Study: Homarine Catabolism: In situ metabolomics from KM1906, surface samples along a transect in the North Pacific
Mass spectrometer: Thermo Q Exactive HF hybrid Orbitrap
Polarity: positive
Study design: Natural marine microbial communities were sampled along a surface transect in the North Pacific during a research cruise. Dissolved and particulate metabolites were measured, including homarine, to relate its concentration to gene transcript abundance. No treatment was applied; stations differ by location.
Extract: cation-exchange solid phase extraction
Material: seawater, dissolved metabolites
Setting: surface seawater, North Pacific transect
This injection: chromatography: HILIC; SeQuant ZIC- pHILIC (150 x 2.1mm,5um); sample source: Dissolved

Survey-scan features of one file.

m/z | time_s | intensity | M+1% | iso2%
163.100 | 248 | 2.3e4 | - | -
343.154 | 248 | 1.6e4 | - | -
157.086 | 248 | 1.4e4 | - | -
432.238 | 249 | 1.8e4 | - | -
98.084 | 250 | 2.4e4 | - | -
158.081 | 250 | 2.0e4 | - | -
234.918 | 251 | 1.6e4 | - | -
275.277 | 251 | 1.6e4 | - | -
208.170 | 252 | 2.1e4 | - | -
394.353 | 252 | 1.8e4 | - | -
211.200 | 252 | 1.7e4 | - | -
141.983 | 252 | 1.6e4 | - | -
208.935 | 253 | 1.9e4 | - | -
136.051 | 254 | 3.1e4 | - | -
77.039 | 254 | 2.4e4 | - | -
168.946 | 254 | 2.0e4 | - | -
182.081 | 254 | 1.6e4 | - | -
355.934 | 254 | 1.5e4 | - | -
318.300 | 254 | 1.4e4 | - | -
218.073 | 255 | 2.0e4 | - | -
456.883 | 255 | 1.5e4 | - | -
140.034 | 256 | 7.0e4 | - | -
143.054 | 256 | 4.4e4 | - | -
256.059 | 256 | 1.9e4 | - | -
208.181 | 257 | 2.3e4 | - | -
170.045 | 258 | 4.5e4 | - | -
533.280 | 259 | 1.5e4 | - | -
104.037 | 259 | 1.4e4 | - | -
112.051 | 259 | 3.6e4 | - | -
150.085 | 259 | 1.9e4 | - | -
219.134 | 259 | 1.9e4 | - | -
226.211 | 259 | 1.7e4 | - | -
154.050 | 260 | 2.3e4 | - | -
140.011 | 260 | 1.5e4 | - | -
113.079 | 260 | 1.5e4 | - | -
422.870 | 261 | 1.7e4 | - | -
322.910 | 261 | 1.6e4 | - | -
140.143 | 262 | 3.1e4 | - | -
122.060 | 262 | 2.0e4 | - | -
382.130 | 262 | 1.9e4 | - | -
400.244 | 262 | 1.5e4 | - | -
209.102 | 263 | 1.7e4 | - | -
84.058 | 266 | 3.2e4 | - | -
131.163 | 266 | 2.7e4 | - | -
153.091 | 266 | 1.7e4 | - | -
60.058 | 266 | 1.6e4 | - | -
278.212 | 266 | 1.6e4 | - | -
196.091 | 267 | 2.1e4 | - | -
192.123 | 267 | 1.7e4 | - | -
150.055 | 268 | 1.7e4 | - | -
130.050 | 268 | 1.6e4 | - | -
112.040 | 269 | 3.2e4 | - | -
101.080 | 269 | 1.4e4 | - | -
251.223 | 271 | 1.9e4 | - | -
240.233 | 271 | 1.5e4 | - | -
191.053 | 272 | 4.9e4 | - | -
384.157 | 272 | 3.0e4 | - | -
116.053 | 272 | 2.3e4 | - | -
104.037 | 272 | 1.8e4 | - | -
133.064 | 272 | 1.8e4 | - | -
215.045 | 272 | 1.7e4 | - | -
180.102 | 272 | 1.5e4 | - | -
140.054 | 272 | 1.4e4 | - | -
278.903 | 273 | 2.4e4 | - | -
65.027 | 273 | 1.6e4 | - | -
185.184 | 273 | 1.4e4 | - | -
273.089 | 274 | 7.9e4 | - | -
98.051 | 274 | 6.1e4 | - | -
405.135 | 274 | 4.9e4 | - | -
172.039 | 274 | 4.9e4 | - | -
186.066 | 274 | 4.3e4 | - | -
246.134 | 274 | 2.9e4 | - | -
358.234 | 274 | 2.4e4 | - | -
235.108 | 274 | 1.9e4 | - | -
343.154 | 274 | 1.7e4 | - | -
140.071 | 274 | 4.8e4 | - | -
330.264 | 274 | 1.5e4 | - | -
168.066 | 275 | 1.8e4 | - | -
225.123 | 275 | 1.6e4 | - | -
316.285 | 275 | 1.5e4 | - | -
156.991 | 277 | 2.1e4 | - | -
157.061 | 277 | 1.5e4 | - | -
284.295 | 277 | 1.4e4 | - | -
134.118 | 278 | 2.0e4 | - | -
187.999 | 278 | 1.8e4 | - | -
188.005 | 278 | 1.7e4 | - | -
140.082 | 278 | 1.5e4 | - | -
113.060 | 278 | 1.5e4 | - | -
366.373 | 278 | 1.4e4 | - | -
218.936 | 279 | 1.7e4 | - | -
187.050 | 279 | 1.5e4 | - | -
101.061 | 280 | 2.2e4 | - | -
264.160 | 280 | 1.9e4 | - | -
401.887 | 280 | 1.8e4 | - | -
141.984 | 280 | 1.5e4 | - | -
258.170 | 281 | 3.2e4 | - | -
130.109 | 282 | 1.9e4 | - | -
225.135 | 283 | 2.5e4 | - | -
183.161 | 283 | 1.6e4 | - | -
209.013 | 284 | 2.3e4 | - | -
104.107 | 284 | 2.2e4 | - | -
170.081 | 284 | 1.8e4 | - | -
184.038 | 284 | 1.8e4 | - | -
297.042 | 284 | 1.7e4 | - | -
228.123 | 284 | 1.7e4 | - | -
302.306 | 284 | 1.5e4 | - | -
117.139 | 285 | 2.0e4 | - | -
246.243 | 285 | 1.7e4 | - | -
155.107 | 285 | 1.7e4 | - | -
120.056 | 286 | 6.7e4 | - | -
107.061 | 286 | 6.1e4 | - | -
260.151 | 286 | 5.7e4 | - | -
69.045 | 286 | 5.2e4 | - | -
97.051 | 286 | 4.2e4 | - | -
186.008 | 286 | 2.8e4 | - | -
234.134 | 286 | 2.0e4 | - | -
107.086 | 286 | 1.5e4 | - | -
96.056 | 287 | 7.4e4 | - | -
98.045 | 287 | 4.8e4 | - | -
110.072 | 287 | 4.2e4 | - | -
84.057 | 287 | 3.9e4 | - | -
123.056 | 287 | 3.8e4 | - | -
147.055 | 287 | 3.1e4 | - | -
100.058 | 287 | 3.1e4 | - | -
199.054 | 287 | 2.1e4 | - | -
113.071 | 287 | 2.0e4 | - | -
97.065 | 287 | 1.8e4 | - | -
182.118 | 287 | 1.8e4 | - | -
73.040 | 287 | 1.8e4 | - | -
134.097 | 287 | 1.6e4 | - | -
354.994 | 287 | 1.6e4 | - | -
394.353 | 287 | 1.6e4 | - | -
275.175 | 287 | 1.5e4 | - | -
99.049 | 287 | 4.5e4 | - | -
89.072 | 287 | 4.1e4 | - | -
101.061 | 287 | 2.6e4 | - | -
128.144 | 287 | 2.2e4 | - | -
382.130 | 287 | 1.5e4 | - | -
193.095 | 287 | 1.4e4 | - | -
334.310 | 288 | 1.8e4 | - | -
156.991 | 288 | 1.7e4 | - | -
182.081 | 288 | 1.6e4 | - | -
88.096 | 288 | 1.5e4 | - | -
216.095 | 289 | 4.5e4 | - | -
160.133 | 289 | 2.1e4 | - | -
243.207 | 289 | 2.0e4 | - | -
356.280 | 289 | 1.5e4 | - | -
146.081 | 290 | 6.8e4 | - | -
100.052 | 290 | 4.0e4 | - | -
425.267 | 290 | 1.7e4 | - | -
265.177 | 290 | 1.7e4 | - | -
115.050 | 290 | 1.7e4 | - | -
399.891 | 290 | 1.6e4 | - | -
275.277 | 290 | 1.6e4 | - | -
141.047 | 291 | 3.9e4 | - | -
84.081 | 291 | 2.1e4 | - | -
261.144 | 291 | 1.8e4 | - | -
150.128 | 291 | 1.6e4 | - | -
213.077 | 291 | 1.6e4 | - | -
153.091 | 291 | 1.5e4 | - | -
99.055 | 292 | 5.2e4 | - | -
101.055 | 292 | 4.7e4 | - | -
186.953 | 292 | 3.2e4 | - | -
482.406 | 292 | 2.3e4 | - | -
142.004 | 292 | 2.2e4 | - | -
105.070 | 292 | 1.5e4 | - | -
273.976 | 293 | 2.4e4 | - | -
145.040 | 293 | 2.2e4 | - | -
401.887 | 293 | 2.0e4 | - | -
209.013 | 293 | 1.7e4 | - | -
100.040 | 294 | 2.3e4 | - | -
227.310 | 294 | 2.0e4 | - | -
211.200 | 294 | 1.9e4 | - | -
264.160 | 294 | 1.7e4 | - | -
181.015 | 295 | 1.9e4 | - | -
108.045 | 295 | 1.6e4 | - | -
226.211 | 295 | 1.5e4 | - | -
194.997 | 295 | 1.5e4 | - | -
178.036 | 295 | 1.5e4 | - | -
339.088 | 296 | 2.5e4 | - | -
179.064 | 296 | 2.1e4 | - | -
391.961 | 296 | 1.9e4 | - | -
198.022 | 296 | 1.7e4 | - | -
230.085 | 296 | 1.6e4 | - | -
65.027 | 296 | 1.6e4 | - | -
157.170 | 296 | 1.6e4 | - | -
126.092 | 296 | 1.6e4 | - | -
262.238 | 296 | 1.5e4 | - | -
84.058 | 297 | 3.0e4 | - | -
137.107 | 297 | 2.7e4 | - | -
101.062 | 297 | 2.6e4 | - | -
343.154 | 297 | 1.8e4 | - | -
172.884 | 298 | 1.8e4 | - | -
227.312 | 298 | 1.5e4 | - | -
354.994 | 299 | 1.5e4 | - | -
203.045 | 300 | 1.9e4 | - | -
187.108 | 300 | 1.7e4 | - | -
124.112 | 300 | 1.5e4 | - | -
285.200 | 301 | 5.6e4 | - | -
182.027 | 302 | 1.4e4 | - | -
126.066 | 303 | 2.4e4 | - | -
60.058 | 303 | 1.8e4 | - | -
154.119 | 304 | 6.1e4 | - | -
114.067 | 304 | 4.8e4 | - | -
306.181 | 304 | 1.8e4 | - | -
262.172 | 305 | 2.4e4 | - | -
128.107 | 305 | 2.1e4 | - | -
438.379 | 305 | 2.1e4 | - | -
91.123 | 305 | 2.0e4 | - | -
113.060 | 305 | 1.7e4 | - | -
189.148 | 305 | 1.5e4 | - | -
257.153 | 306 | 6.2e4 | - | -
163.108 | 306 | 1.9e4 | - | -
222.112 | 306 | 1.9e4 | - | -
255.110 | 306 | 1.4e4 | - | -
334.311 | 306 | 1.4e4 | - | -
200.128 | 307 | 2.1e4 | - | -
170.154 | 307 | 1.6e4 | - | -
131.043 | 308 | 4.8e4 | - | -
228.123 | 308 | 1.7e4 | - | -
240.142 | 309 | 5.8e4 | - | -
300.998 | 309 | 5.6e4 | - | -
318.300 | 309 | 1.9e4 | - | -
140.011 | 309 | 1.9e4 | - | -
409.052 | 309 | 1.9e4 | - | -
278.212 | 309 | 1.8e4 | - | -
394.353 | 310 | 1.7e4 | - | -
216.020 | 311 | 4.5e4 | - | -
680.481 | 311 | 2.8e4 | - | -
141.983 | 311 | 2.0e4 | - | -
169.122 | 311 | 1.4e4 | - | -
288.113 | 312 | 2.3e4 | - | -
246.243 | 312 | 1.9e4 | - | -
132.121 | 312 | 1.8e4 | - | -
330.264 | 312 | 1.6e4 | - | -
88.022 | 312 | 1.6e4 | - | -
355.935 | 312 | 1.6e4 | - | -
378.905 | 312 | 1.5e4 | - | -
526.432 | 312 | 1.5e4 | - | -
277.922 | 312 | 4.5e4 | - | -
385.976 | 312 | 2.0e4 | - | -
192.944 | 313 | 5.8e4 | - | -
223.977 | 313 | 5.7e4 | - | -
117.111 | 313 | 2.7e4 | - | -
192.123 | 313 | 1.7e4 | - | -
144.066 | 313 | 1.6e4 | - | -
110.060 | 314 | 1.4e4 | - | -
148.993 | 315 | 4.3e4 | - | -
427.108 | 315 | 2.7e4 | - | -
193.134 | 315 | 2.5e4 | - | -
209.013 | 315 | 2.1e4 | - | -
602.083 | 315 | 1.8e4 | - | -
312.229 | 316 | 3.7e4 | - | -
128.071 | 316 | 3.6e4 | - | -
98.090 | 316 | 3.1e4 | - | -
460.270 | 316 | 2.3e4 | - | -
167.107 | 316 | 2.3e4 | - | -
237.100 | 316 | 1.7e4 | - | -
251.223 | 316 | 1.7e4 | - | -
198.149 | 316 | 1.5e4 | - | -
208.919 | 316 | 1.4e4 | - | -
404.032 | 317 | 3.2e4 | - | -
262.144 | 317 | 2.5e4 | - | -
416.374 | 317 | 2.1e4 | - | -
489.010 | 317 | 2.1e4 | - | -
187.050 | 318 | 2.3e4 | - | -
134.118 | 318 | 1.9e4 | - | -
218.211 | 318 | 1.9e4 | - | -
117.139 | 318 | 1.8e4 | - | -
227.201 | 318 | 1.7e4 | - | -
98.090 | 319 | 4.9e4 | - | -
216.096 | 319 | 3.1e4 | - | -
536.166 | 319 | 2.7e4 | - | -
117.066 | 319 | 2.3e4 | - | -
382.130 | 319 | 2.1e4 | - | -
273.254 | 319 | 2.0e4 | - | -
208.170 | 319 | 1.9e4 | - | -
84.045 | 319 | 1.6e4 | - | -
112.095 | 320 | 5.8e4 | - | -
136.102 | 320 | 2.8e4 | - | -
358.234 | 320 | 2.5e4 | - | -
456.883 | 321 | 2.4e4 | - | -
244.118 | 321 | 2.4e4 | - | -
141.510 | 321 | 2.4e4 | - | -
493.327 | 321 | 2.1e4 | - | -
485.866 | 321 | 2.1e4 | - | -
356.279 | 321 | 2.0e4 | - | -
552.871 | 321 | 1.9e4 | - | -
71.069 | 322 | 2.3e4 | - | -
82.053 | 323 | 4.4e4 | - | -
141.510 | 323 | 4.2e4 | - | -
384.359 | 323 | 3.6e4 | - | -
219.048 | 323 | 2.8e4 | - | -
123.941 | 323 | 2.0e4 | - | -
156.150 | 323 | 4.8e4 | - | -
193.002 | 323 | 4.3e4 | - | -
399.109 | 323 | 4.2e4 | - | -
360.181 | 323 | 2.8e4 | - | -
251.985 | 323 | 2.3e4 | - | -
182.118 | 323 | 1.9e4 | - | -
126.075 | 323 | 1.9e4 | - | -
104.037 | 323 | 1.5e4 | - | -
132.066 | 324 | 4.7e4 | - | -
143.081 | 325 | 5.8e4 | - | -
144.087 | 326 | 4.3e4 | - | -
180.096 | 326 | 4.2e4 | - | -
84.058 | 326 | 3.6e4 | - | -
186.185 | 326 | 2.2e4 | - | -
140.639 | 327 | 6.3e4 | - | -
141.510 | 327 | 5.4e4 | - | -
207.018 | 327 | 5.1e4 | - | -
319.055 | 327 | 5.1e4 | - | -
420.332 | 327 | 4.8e4 | - | -
357.099 | 327 | 3.1e4 | - | -
163.056 | 327 | 2.5e4 | - | -
536.166 | 327 | 2.5e4 | - | -
243.207 | 327 | 2.5e4 | - | -
343.296 | 328 | 5.2e4 | - | -
133.084 | 328 | 5.0e4 | - | -
182.109 | 328 | 4.6e4 | - | -
314.147 | 328 | 3.2e4 | - | -
475.298 | 328 | 2.8e4 | - | -
105.045 | 329 | 5.1e4 | - | -
227.304 | 329 | 3.6e4 | - | -
106.053 | 329 | 3.6e4 | - | -
129.103 | 329 | 2.8e4 | - | -
95.019 | 329 | 1.8e4 | - | -
91.030 | 330 | 7.3e4 | - | -
125.090 | 330 | 5.9e4 | - | -
324.217 | 330 | 2.4e4 | - | -
134.090 | 331 | 7.2e4 | - | -
141.162 | 331 | 3.1e4 | - | -
114.105 | 331 | 3.0e4 | - | -
112.087 | 331 | 2.5e4 | - | -
116.053 | 332 | 2.4e4 | - | -
235.081 | 332 | 2.3e4 | - | -
110.072 | 333 | 2.4e4 | - | -
66.035 | 333 | 3.2e4 | - | -
318.028 | 334 | 3.9e4 | - | -
88.051 | 334 | 3.6e4 | - | -
288.290 | 334 | 3.6e4 | - | -
67.042 | 334 | 3.3e4 | - | -
139.112 | 334 | 2.5e4 | - | -
236.113 | 334 | 2.0e4 | - | -
71.069 | 335 | 3.5e4 | - | -
186.953 | 335 | 3.3e4 | - | -
492.324 | 336 | 5.6e4 | - | -
342.108 | 336 | 4.5e4 | - | -
96.077 | 336 | 3.9e4 | - | -
186.197 | 336 | 3.1e4 | - | -
96.056 | 336 | 2.0e4 | - | -
158.137 | 337 | 4.6e4 | - | -
195.123 | 337 | 3.0e4 | - | -
248.164 | 337 | 3.0e4 | - | -
166.050 | 337 | 2.6e4 | - | -
274.274 | 338 | 8.1e4 | - | -
131.162 | 338 | 3.1e4 | - | -
84.058 | 338 | 2.8e4 | - | -
191.111 | 338 | 2.5e4 | - | -
159.030 | 338 | 2.5e4 | - | -
200.133 | 339 | 6.6e4 | - | -
286.213 | 339 | 3.8e4 | - | -
354.099 | 339 | 3.2e4 | - | -
203.045 | 339 | 2.8e4 | - | -
226.160 | 340 | 6.0e4 | - | -
336.326 | 341 | 5.4e4 | - | -
214.163 | 341 | 3.6e4 | - | -
202.180 | 341 | 2.8e4 | - | -
141.510 | 342 | 4.9e4 | - | -
244.264 | 342 | 3.5e4 | - | -
151.091 | 342 | 3.5e4 | - | -
77.039 | 342 | 3.1e4 | - | -
124.057 | 342 | 2.2e4 | - | -
424.264 | 342 | 5.0e4 | - | -
78.034 | 342 | 3.3e4 | - | -
136.101 | 342 | 3.3e4 | - | -
183.149 | 342 | 2.7e4 | - | -
227.299 | 343 | 5.3e4 | - | -
388.212 | 343 | 3.7e4 | - | -
148.112 | 343 | 2.8e4 | - | -
191.164 | 343 | 2.4e4 | - | -
474.894 | 344 | 4.4e4 | - | -
105.045 | 344 | 3.8e4 | - | -
136.103 | 344 | 2.5e4 | - | -
119.061 | 345 | 7.3e4 | - | -
358.201 | 345 | 6.2e4 | - | -
708.512 | 345 | 5.3e4 | - | -
141.162 | 345 | 3.3e4 | - | -
339.088 | 345 | 2.9e4 | - | -
91.051 | 345 | 2.2e4 | - | -
208.127 | 346 | 4.5e4 | - | -
144.927 | 346 | 4.0e4 | - | -
114.105 | 346 | 2.3e4 | - | -
97.051 | 347 | 3.1e4 | - | -
360.180 | 347 | 2.6e4 | - | -
142.123 | 348 | 4.5e4 | - | -
60.058 | 348 | 3.4e4 | - | -
171.138 | 348 | 3.0e4 | - | -
85.051 | 348 | 2.8e4 | - | -
99.092 | 348 | 2.8e4 | - | -
